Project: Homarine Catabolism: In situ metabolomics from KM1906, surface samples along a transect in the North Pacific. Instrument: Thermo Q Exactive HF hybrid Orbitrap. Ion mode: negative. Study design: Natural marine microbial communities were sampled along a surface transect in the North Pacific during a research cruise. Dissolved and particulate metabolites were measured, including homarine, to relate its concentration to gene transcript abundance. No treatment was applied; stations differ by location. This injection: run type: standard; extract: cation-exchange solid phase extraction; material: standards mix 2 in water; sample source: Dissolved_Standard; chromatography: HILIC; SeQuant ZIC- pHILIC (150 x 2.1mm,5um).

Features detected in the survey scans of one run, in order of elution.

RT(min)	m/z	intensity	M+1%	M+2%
2.53	173.957	1.5e5	-	-
2.53	105.935	8.6e4	-	-
2.53	71.013	7.7e4	-	-
2.53	100.039	5.9e4	-	-
2.54	227.063	1.1e5	-	-
2.54	152.996	7.5e4	-	-
2.56	114.935	1.4e5	-	-
2.56	93.017	6.4e4	-	-
2.57	212.133	1.6e5	-	-
2.57	146.024	7.5e4	-	-
2.59	82.029	1.1e5	-	-
2.59	123.055	5.5e4	-	-
2.61	121.040	1.5e5	-	-
2.61	171.066	1.1e5	-	-
2.61	61.036	7.7e4	-	-
2.61	115.003	4.9e4	-	-
2.64	143.070	7.0e4	-	-
2.64	211.787	5.9e4	-	-
2.65	174.954	1.0e5	-	-
2.65	61.037	6.8e4	-	-
2.67	232.924	1.1e5	-	-
2.67	83.013	8.9e4	-	-
2.67	135.008	7.0e4	-	-
2.67	91.980	5.3e4	-	-
2.68	171.102	5.7e4	-	-
2.68	310.902	4.8e4	-	-
2.70	171.138	9.6e4	-	-
2.70	96.984	8.8e4	-	-
2.70	212.240	7.3e4	-	-
2.71	221.154	8.7e4	-	-
2.71	111.019	7.7e4	-	-
2.71	206.163	6.8e4	-	-
2.73	164.020	5.1e4	-	-
2.73	204.913	5.0e4	-	-
2.74	125.034	3.4e5	-	-
2.74	205.071	6.5e4	-	-
2.76	107.035	3.2e5	-	-
2.76	91.029	2.6e5	-	-
2.76	92.024	1.8e5	-	-
2.76	258.921	7.3e4	-	-
2.77	188.035	6.9e4	-	-
2.81	235.953	1.0e5	-	-
2.81	107.049	5.0e4	-	-
2.81	272.883	4.9e4	-	-
2.82	194.939	2.6e5	-	-
2.82	157.011	7.1e4	-	-
2.84	303.114	6.1e4	-	-
2.84	144.975	5.7e4	-	-
2.84	87.008	5.2e4	-	-
2.84	112.984	5.0e4	-	-
2.85	146.965	5.1e4	-	-
2.90	129.055	9.3e4	-	-
2.90	249.970	8.7e4	-	-
2.90	61.037	7.3e4	-	-
2.90	78.966	6.1e4	-	-
2.93	61.036	7.1e4	-	-
2.93	146.024	7.1e4	-	-
2.94	61.001	2.5e5	-	-
2.94	150.001	6.7e4	-	-
2.98	195.906	9.7e4	-	-
2.98	420.102	8.8e4	-	-
3.01	212.019	1.4e5	-	-
3.01	157.011	6.8e4	-	-
3.02	138.019	9.4e4	-	-
3.02	207.989	8.6e4	-	-
3.02	92.024	7.1e4	-	-
3.04	268.969	9.4e4	-	-
3.05	153.981	2.6e5	-	-
3.05	135.944	2.5e5	-	-
3.05	107.035	2.1e5	-	-
3.05	272.883	7.1e4	-	-
3.05	416.211	4.8e4	-	-
3.05	171.102	4.1e4	-	-
3.07	124.010	1.6e5	-	-
3.07	121.051	7.6e4	-	-
3.08	298.974	7.5e4	-	-
3.10	374.955	2.0e5	-	-
3.10	338.091	8.5e4	-	-
3.10	144.044	7.5e4	-	-
3.11	281.249	1.1e5	-	-
3.11	273.086	8.4e4	-	-
3.11	415.015	8.0e4	-	-
3.11	329.091	5.1e4	-	-
3.11	95.975	4.6e4	-	-
3.13	227.058	1.5e5	-	-
3.14	61.001	3.6e5	-	-
3.14	222.937	7.6e4	-	-
3.16	239.140	1.1e5	-	-
3.16	61.036	9.0e4	-	-
3.19	212.131	1.7e5	-	-
3.19	163.062	1.2e5	-	-
3.19	88.039	1.1e5	-	-
3.19	111.019	9.0e4	-	-
3.19	188.939	7.2e4	-	-
3.20	112.984	9.2e4	-	-
3.20	249.970	9.1e4	-	-
3.20	309.006	8.6e4	-	-
3.20	169.098	6.5e4	-	-
3.23	117.055	3.0e5	-	-
3.23	98.024	1.2e5	-	-
